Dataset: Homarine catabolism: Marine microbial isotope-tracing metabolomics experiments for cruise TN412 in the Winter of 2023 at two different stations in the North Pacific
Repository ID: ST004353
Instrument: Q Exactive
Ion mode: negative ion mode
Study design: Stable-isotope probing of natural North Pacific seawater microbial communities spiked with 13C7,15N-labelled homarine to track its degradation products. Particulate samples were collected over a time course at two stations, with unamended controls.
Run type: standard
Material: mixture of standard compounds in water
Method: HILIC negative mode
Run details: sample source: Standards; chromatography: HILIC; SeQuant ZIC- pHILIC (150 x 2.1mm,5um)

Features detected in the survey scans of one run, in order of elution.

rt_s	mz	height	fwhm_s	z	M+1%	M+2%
569	170.996	1.4e5	101	-	-	-
569	146.053	5.4e4	11	-	-	-
569	119.034	3.9e4	8	-	-	-
569	295.120	3.9e4	14	-	-	-
570	101.023	1.6e5	12	-	-	-
570	173.957	6.6e4	15	-	-	-
570	179.057	4.5e4	8	-	-	-
572	212.132	3.8e4	40	-	-	-
572	284.082	3.5e4	11	-	-	-
573	122.966	4.3e4	22	-	-	-
573	148.112	3.9e4	32	-	-	-
574	89.013	1.1e5	6	-	-	-
574	172.976	3.6e4	11	-	-	-
575	102.055	1.2e5	91	-	-	-
575	84.044	4.8e4	6	-	-	-
575	123.019	4.7e4	6	-	-	-
575	94.040	4.7e4	10	-	-	-
575	337.906	4.6e4	27	-	-	-
575	127.050	4.5e4	29	-	-	-
575	84.027	4.4e4	28	-	-	-
575	79.029	3.8e4	4	-	-	-
575	191.057	3.5e4	6	-	-	-
576	82.040	3.9e5	15	-	-	-
576	114.018	9.1e4	11	-	-	-
576	180.957	6.6e4	18	-	-	-
576	174.066	5.1e4	13	-	-	-
576	151.062	4.2e4	35	-	-	-
576	72.992	3.9e4	8	-	-	-
577	140.965	1.1e5	38	-	-	-
578	95.979	2.6e5	214	-	-	-
578	95.975	8.2e4	46	-	-	-
578	61.004	5.6e4	13	-	-	-
578	114.935	3.8e4	11	-	-	-
579	96.976	1.8e5	282	-	-	-
579	80.011	5.0e4	65	-	-	-
579	151.039	3.8e4	24	-	-	-
581	162.066	1.8e5	33	-	-	-
581	133.040	1.2e5	12	-	-	-
581	216.089	8.9e4	8	-	-	-
581	174.078	7.2e4	12	-	-	-
581	117.018	6.4e4	36	-	-	-
581	191.093	6.3e4	20	-	-	-
581	140.045	6.2e4	63	-	-	-
581	150.030	6.1e4	22	-	-	-
581	201.078	5.6e4	27	-	-	-
581	95.060	5.2e4	19	-	-	-
581	117.045	5.2e4	9	-	-	-
583	84.044	3.5e4	20	-	-	-
583	565.175	6.2e4	6	-	-	-
583	268.071	5.2e4	36	-	-	-
583	188.093	5.0e4	16	-	-	-
583	204.088	4.5e4	22	-	-	-
583	137.046	4.4e4	6	-	-	-
585	122.035	2.9e5	35	-	-	-
585	93.008	1.9e5	9	-	-	-
585	121.040	1.6e5	5	-	-	-
585	149.046	1.5e5	16	-	-	-
585	116.024	1.5e5	5	-	-	-
585	172.062	1.5e5	9	-	-	-
585	108.019	1.5e5	35	-	-	-
585	89.013	1.5e5	8	-	-	-
585	177.077	1.3e5	26	-	-	-
585	198.078	1.2e5	8	-	-	-
585	160.051	1.2e5	12	-	-	-
585	173.046	1.1e5	5	-	-	-
585	133.059	1.0e5	7	-	-	-
585	119.024	1.0e5	12	-	-	-
585	190.073	1.0e5	18	-	-	-
585	135.067	9.6e4	9	-	-	-
585	76.003	8.4e4	7	-	-	-
585	200.094	8.4e4	30	-	-	-
585	98.035	8.0e4	12	-	-	-
585	304.066	8.0e4	14	-	-	-
585	210.078	7.5e4	8	-	-	-
585	183.067	7.0e4	27	-	-	-
585	107.037	7.0e4	7	-	-	-
585	196.062	6.9e4	11	-	-	-
585	164.046	6.8e4	10	-	-	-
585	156.056	6.8e4	8	-	-	-
585	113.034	6.6e4	24	-	-	-
585	162.078	6.3e4	21	-	-	-
585	104.024	6.2e4	17	-	-	-
585	135.030	5.9e4	13	-	-	-
585	203.093	5.9e4	20	-	-	-
585	243.100	5.9e4	10	-	-	-
585	239.105	4.9e4	14	-	-	-
585	179.057	4.7e4	16	-	-	-
585	142.040	4.7e4	12	-	-	-
585	200.057	4.5e4	7	-	-	-
585	178.061	4.1e4	15	-	-	-
585	147.030	4.0e4	9	-	-	-
586	148.051	3.8e5	17	-	-	-
586	66.008	2.5e5	16	-	-	-
586	189.077	1.3e5	40	-	-	-
586	134.071	9.1e4	21	-	-	-
586	322.064	6.5e4	13	-	-	-
586	94.003	4.8e4	28	-	-	-
586	158.071	4.6e4	23	-	-	-
586	72.992	4.3e4	19	-	-	-
589	156.942	4.3e4	41	-	-	-
